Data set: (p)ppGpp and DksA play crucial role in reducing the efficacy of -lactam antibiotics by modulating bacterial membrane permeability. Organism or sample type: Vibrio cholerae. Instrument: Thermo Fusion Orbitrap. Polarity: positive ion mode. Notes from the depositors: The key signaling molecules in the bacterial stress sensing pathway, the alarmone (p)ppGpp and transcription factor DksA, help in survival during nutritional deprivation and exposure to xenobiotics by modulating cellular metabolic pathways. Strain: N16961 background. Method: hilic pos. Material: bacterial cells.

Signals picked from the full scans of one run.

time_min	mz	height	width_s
6.69	289.2375	7.1e3	34
6.69	257.2476	6.9e3	55
6.71	527.1584	5.8e4	7
6.71	487.1658	5.4e4	7
6.71	325.1130	4.4e4	7
6.71	679.0652	4.0e4	7
6.71	505.1763	3.5e4	7
6.71	617.0649	3.4e4	7
6.71	289.2738	2.3e4	67
6.71	601.0911	1.9e4	7
6.71	141.1638	1.4e4	99
6.71	129.1387	1.1e4	30
6.71	264.2534	1.0e4	57
6.71	84.0809	7.8e3	37
6.71	334.3034	7.7e3	35
6.71	327.0082	5.7e3	30
6.71	199.0012	5.4e3	30
6.74	306.7872	1.7e4	32
6.74	418.2299	1.7e4	7
6.74	198.8760	1.6e4	34
6.74	175.1329	1.3e4	131
6.74	282.2793	7.1e3	39
6.74	86.0966	7.0e3	55
6.74	122.0894	6.1e3	34
6.74	386.7408	5.5e3	34
6.77	347.1926	2.6e4	7
6.77	168.1495	2.3e4	12
6.77	344.7431	2.1e4	30
6.77	360.7170	2.1e4	32
6.77	292.7926	1.2e4	27
6.77	324.7584	1.2e4	32
6.77	280.0967	1.2e4	213
6.77	436.6469	9.5e3	28
6.77	123.0918	6.1e3	39
6.77	392.7669	5.9e3	30
6.77	556.6058	5.6e3	28
6.77	155.1431	5.3e3	21
6.80	117.1023	7.1e4	11
6.80	100.0758	4.7e4	11
6.80	270.8105	3.1e4	34
6.80	210.1700	2.7e4	342
6.80	96.9219	1.9e4	28
6.80	262.7581	1.5e4	25
6.80	465.1437	8.3e3	46
6.80	404.6989	7.8e3	23
6.80	180.1595	7.8e3	53
6.80	134.0636	7.7e3	50
6.80	364.7121	7.6e3	30
6.80	269.2112	7.4e3	43
6.80	148.6567	7.0e3	16
6.80	122.0714	6.5e3	9
6.80	348.7381	6.2e3	23
6.80	256.2635	6.1e3	53
6.80	323.2987	5.5e3	30
6.83	74.0602	3.1e4	64
6.83	346.7404	2.0e4	30
6.83	277.2652	1.9e4	117
6.83	254.8365	1.5e4	28
6.83	309.1082	1.4e4	9
6.83	131.0816	1.4e4	67
6.83	420.6730	1.1e4	27
6.83	418.6757	8.9e3	27
6.83	306.3004	7.9e3	53
6.83	337.3143	7.9e3	44
6.83	296.3061	7.2e3	28
6.83	307.1905	6.8e3	23
6.83	334.8088	6.6e3	34
6.83	438.6444	6.6e3	25
6.83	396.6467	5.7e3	16
6.83	309.2466	5.6e3	30
6.83	312.7616	5.6e3	18
6.86	237.0904	4.2e4	9
6.86	279.2723	4.2e4	201
6.86	234.8339	2.1e4	34
6.86	420.3191	1.6e4	44
6.86	297.2398	1.5e4	53
6.86	308.7844	1.3e4	30
6.86	275.0462	9.6e3	9
6.86	283.2245	9.3e3	53
6.86	205.0859	8.7e3	113
6.86	98.0714	8.4e3	87
6.86	294.7899	8.4e3	16
6.86	98.9190	8.1e3	27
6.86	348.7590	7.9e3	25
6.86	368.7224	7.8e3	25
6.86	434.6497	6.3e3	27
6.86	422.6704	6.2e3	27
6.86	130.0863	6.2e3	50
6.86	241.2162	6.0e3	21
6.89	107.0704	1.4e4	66
6.89	382.6988	1.2e4	27
6.89	293.1748	9.6e3	53
6.89	159.1128	9.1e3	58
6.89	199.2056	8.1e3	128
6.89	264.7555	7.6e3	23
6.89	136.1050	7.6e3	186
6.89	402.7018	6.3e3	21
6.89	207.1591	5.6e3	21
6.89	394.6493	5.6e3	16
6.89	286.7766	5.4e3	12
6.89	111.1169	5.3e3	37
6.92	191.1026	7.3e4	7
6.92	667.2292	5.1e4	7
6.92	689.2112	3.0e4	7
6.92	157.1223	2.7e4	363
6.92	129.1023	2.1e4	12
6.92	384.6964	1.6e4	20
6.92	259.2268	1.4e4	208
6.92	287.2217	1.4e4	80
6.92	280.1625	1.2e4	67
6.92	151.0965	1.2e4	76
6.92	217.1071	1.1e4	53
6.92	252.1806	9.8e3	50
6.92	215.1254	9.0e3	50
6.92	139.9147	7.7e3	32
6.92	195.1228	7.7e3	44
6.92	318.7195	7.4e3	21
6.92	187.1264	7.2e3	53
6.92	199.1917	6.7e3	35
6.92	255.2431	6.7e3	53
6.92	537.1658	6.6e3	25
6.92	213.8472	5.6e3	12
6.95	128.0707	3.5e4	11
6.95	144.9275	2.6e4	21
6.95	194.1468	1.6e4	138
6.95	247.2268	1.4e4	113
6.95	213.2074	1.2e4	46
6.95	328.7692	1.1e4	27
6.95	330.7665	8.8e3	28
6.95	338.6881	8.6e3	25
6.95	386.6940	7.4e3	16
6.95	458.6289	7.1e3	12
6.95	226.1802	6.6e3	55
6.95	684.2029	5.8e3	30
6.95	75.0554	5.3e3	34
6.98	260.7609	1.6e4	23
6.98	445.1201	1.5e4	62
6.98	226.8208	1.5e4	20
6.98	174.1277	1.4e4	218
6.98	300.7535	1.2e4	23
6.98	302.7505	1.2e4	18
6.98	244.7870	1.1e4	23
6.98	228.8179	1.1e4	18
6.98	274.8265	1.1e4	14
6.98	320.7168	1.1e4	20
6.98	246.7841	1.1e4	27
6.98	139.1482	1.0e4	133
6.98	366.7250	9.5e3	28
6.98	200.8939	7.9e3	18
6.98	356.7722	7.9e3	16
6.98	334.6935	7.8e3	21
6.98	188.8254	7.4e3	23
6.98	520.6295	6.4e3	28
6.98	98.0602	6.2e3	12
6.98	376.6833	6.0e3	14
6.98	544.6557	6.0e3	30
7.01	149.0234	3.0e4	120
7.01	464.1431	2.8e4	66
7.01	273.2424	2.5e4	312
7.01	308.7665	2.5e4	30
7.01	127.1231	2.1e4	57
7.01	310.7639	1.7e4	27
7.01	336.6907	1.3e4	21
7.01	186.8283	1.2e4	30
7.01	364.7329	1.1e4	21
7.01	318.7248	1.1e4	23
7.01	218.8599	8.8e3	27
7.01	320.2877	7.9e3	37
7.01	410.7203	7.8e3	18
7.01	152.8883	7.8e3	25
7.04	324.7404	3.9e4	11
7.04	326.7379	3.0e4	11
7.04	242.7948	2.7e4	23
7.04	846.3084	2.4e4	7
7.04	244.7919	1.9e4	25
7.04	400.6704	1.6e4	21
7.04	398.6730	1.5e4	20
7.04	316.7274	1.3e4	20
7.04	292.7979	1.0e4	21
7.04	334.7903	9.4e3	18
7.04	570.6795	8.6e3	11
7.04	402.6680	7.3e3	18
7.04	221.1384	7.1e3	41
7.07	424.6967	2.0e4	14
7.07	588.6509	1.9e4	5
7.07	380.7069	1.8e4	16
7.07	586.6535	1.7e4	12
7.07	624.6093	1.5e4	11
7.07	426.6941	1.5e4	14
7.07	524.6533	1.4e4	12
7.07	196.9524	1.4e4	30
7.07	382.7047	1.4e4	16
7.07	626.6070	1.3e4	11
7.07	312.8083	1.3e4	11
7.10	306.7744	7.3e4	12
7.10	638.7009	6.0e4	11
7.10	388.7201	5.9e4	11
7.10	308.7720	4.6e4	12
7.10	450.7204	4.2e4	11
7.10	478.7422	3.8e4	9
7.10	452.7181	3.6e4	11
7.10	352.7618	3.2e4	12
7.10	514.7001	3.1e4	9
7.10	289.1412	2.7e4	14
7.10	169.0374	2.6e4	14
7.10	538.7446	2.1e4	9
7.10	578.6981	1.8e4	9
7.10	850.5450	1.6e4	7
7.10	318.7839	1.6e4	9
7.10	738.6575	1.4e4	7
7.10	329.1725	1.3e4	12
7.10	526.6505	1.3e4	12
7.10	357.2404	1.3e4	11
7.10	616.6727	1.2e4	9
7.10	273.1099	1.1e4	12
7.10	201.0888	1.0e4	12
7.10	170.8592	8.9e3	11
7.10	354.7598	7.9e3	9
7.13	180.8716	7.2e4	9
7.13	348.7849	7.1e4	11
7.13	474.7650	7.1e4	9
7.13	486.8378	6.8e4	5
7.13	140.9365	6.3e4	9
7.13	276.8505	6.2e4	7
7.13	532.8069	6.1e4	7
7.13	138.9195	5.9e4	11
7.13	266.8392	5.8e4	9
7.13	124.9227	5.8e4	9
7.13	428.7959	5.7e4	7
7.13	310.8473	5.6e4	7
7.13	358.8138	5.6e4	7
7.13	376.8068	5.5e4	7
7.13	114.8939	5.3e4	18
7.13	474.7836	5.3e4	7
7.13	356.8554	4.7e4	9
7.13	370.7540	4.5e4	11
7.13	634.7424	4.4e4	7
7.13	570.7629	4.3e4	5
7.13	612.6773	4.2e4	11
7.13	550.6767	4.1e4	11
7.13	414.7624	4.0e4	9
7.13	350.7826	4.0e4	9
7.13	418.8546	4.0e4	11
7.13	432.8509	3.6e4	5
7.13	674.6775	3.6e4	9
7.13	388.8607	3.5e4	5
7.13	302.9046	3.5e4	9
7.13	278.8298	3.5e4	11
7.13	268.8367	3.4e4	9
7.13	390.7178	3.3e4	11
7.13	252.8055	3.3e4	12
7.13	336.8528	3.3e4	9
7.13	534.7861	3.2e4	5
7.13	454.8325	3.0e4	7
7.13	476.7627	3.0e4	7
7.13	336.8717	2.9e4	7
7.13	294.8800	2.8e4	7
7.13	652.6310	2.7e4	11
7.13	434.8300	2.7e4	11
7.13	317.9238	2.7e4	9
7.13	552.6747	2.6e4	11
7.13	676.6756	2.5e4	7
7.13	483.0759	2.5e4	14
7.13	446.7619	2.5e4	7
7.13	210.8727	2.3e4	9
7.13	416.7419	2.3e4	9
7.13	574.7213	2.3e4	7
7.13	536.7655	2.2e4	9
7.13	448.7413	2.2e4	11
7.13	710.6541	2.2e4	7
7.13	610.6980	2.1e4	7
7.13	79.9899	2.1e4	14
7.13	453.1675	2.0e4	12
7.13	510.7417	2.0e4	7
7.13	648.6540	1.9e4	7
7.13	448.7596	1.9e4	11
7.13	276.9079	1.8e4	9
7.13	404.7514	1.8e4	7
7.13	408.8062	1.5e4	9
7.13	638.7195	1.4e4	7
7.13	392.9063	1.3e4	7
7.13	340.8301	1.1e4	7
7.13	414.2153	1.1e4	14
7.13	203.0855	1.1e4	128
7.13	343.2247	1.1e4	11
7.13	486.6970	1.1e4	9
7.13	786.5655	1.1e4	9
7.13	456.8118	1.0e4	11
7.13	371.2559	9.2e3	11
7.13	658.7032	9.1e3	7
7.13	98.9260	8.9e3	7
7.16	414.7439	6.1e4	11
7.16	350.7642	5.0e4	12
7.16	378.7860	4.9e4	11
7.16	676.6569	4.2e4	11
7.16	576.7006	4.2e4	11
7.16	650.6330	3.7e4	11
7.16	168.8622	3.4e4	12
7.16	636.7217	3.3e4	7
7.16	338.8321	3.0e4	11
7.16	614.6749	2.9e4	11
7.16	294.9294	2.7e4	12
7.16	678.6547	2.6e4	7
7.16	438.7884	2.5e4	9
7.16	776.6130	2.5e4	7
7.16	512.7210	2.3e4	9
7.16	712.6335	2.1e4	9
7.16	812.5896	2.1e4	9
7.16	372.7521	2.1e4	9
7.16	750.5896	2.0e4	7
7.16	458.7901	1.8e4	9
7.16	814.5883	1.8e4	7
7.16	116.8910	1.8e4	19
7.16	316.8032	1.7e4	7
7.16	450.7388	1.4e4	9
7.16	514.7182	1.4e4	11
7.16	774.6336	1.3e4	7
7.16	317.1150	1.3e4	12
7.16	650.6514	1.2e4	7
7.16	838.6130	1.1e4	7
7.16	392.7157	1.0e4	9
7.16	406.7493	1.0e4	7
7.16	457.2714	8.0e3	9
7.16	278.9519	7.3e3	25
7.19	654.6285	1.1e4	9
7.22	220.9414	6.1e4	12
7.22	199.1693	1.7e4	90
7.28	414.8978	5.7e4	5
7.30	422.8851	7.1e4	14
7.30	356.9134	6.8e4	14
7.30	215.1254	6.8e4	21
7.30	142.9481	6.1e4	18
7.30	482.9064	5.7e4	11
7.30	520.9454	5.3e4	11
7.30	481.9167	4.8e4	9
7.30	564.9094	4.8e4	11
7.30	308.9078	4.4e4	14
7.30	270.9123	4.2e4	14
7.30	620.8883	4.0e4	11
7.30	82.9450	3.4e4	16
7.30	390.9108	3.4e4	12
7.30	378.9214	3.3e4	12
7.33	902.9229	7.1e4	7
7.33	270.9776	6.9e4	11
7.33	627.8934	6.8e4	5
7.33	625.9449	6.7e4	7
7.33	640.9394	6.6e4	7
7.33	706.9333	6.4e4	11
7.33	794.9237	6.3e4	9
7.33	432.9217	6.0e4	11
7.33	602.9225	5.9e4	11
7.33	510.9377	5.8e4	9
7.33	322.9701	5.0e4	7
7.33	604.4330	4.6e4	7
7.33	791.8985	4.4e4	7
7.33	598.9899	4.0e4	7
7.33	162.9509	3.9e4	14
7.33	730.8946	3.9e4	11
7.33	812.8977	3.8e4	11
7.33	870.9397	3.5e4	11
7.33	538.8854	3.5e4	11
7.33	872.9189	3.1e4	11
7.33	366.9497	3.0e4	11
7.33	236.9335	2.9e4	11
7.33	204.9405	2.7e4	16
7.33	344.9847	2.6e4	12
7.33	400.9398	2.4e4	12
7.36	861.9219	7.3e4	7
7.36	934.9688	7.2e4	7
7.36	686.4363	7.1e4	7
7.36	742.9675	6.9e4	9
7.36	502.9711	5.9e4	7
7.36	719.9286	5.9e4	7
7.36	246.9330	4.9e4	12
7.36	492.9426	4.6e4	11
7.36	404.9731	4.6e4	9
7.36	712.9204	4.5e4	7
7.36	801.9318	4.4e4	7
7.36	788.9368	4.3e4	11
7.36	469.4480	4.3e4	7
7.36	868.9605	4.1e4	7
7.36	486.9765	4.1e4	7
7.36	548.9146	3.9e4	11
7.36	434.9841	3.7e4	9
7.36	482.9428	3.4e4	11
7.36	684.9257	3.0e4	11
7.36	185.1149	2.8e4	14
7.36	352.9154	2.7e4	11
7.36	318.9365	2.5e4	11
7.39	187.0266	6.1e4	11
7.39	516.9668	5.5e4	11
7.39	526.9463	5.3e4	7
7.39	105.0055	5.3e4	11
7.39	763.9438	5.3e4	7
7.39	727.4382	5.2e4	7
7.39	467.1021	5.1e4	14
7.39	328.9543	5.1e4	11
7.39	645.4347	5.1e4	7
7.39	268.9428	5.0e4	11
7.39	410.9571	4.1e4	11
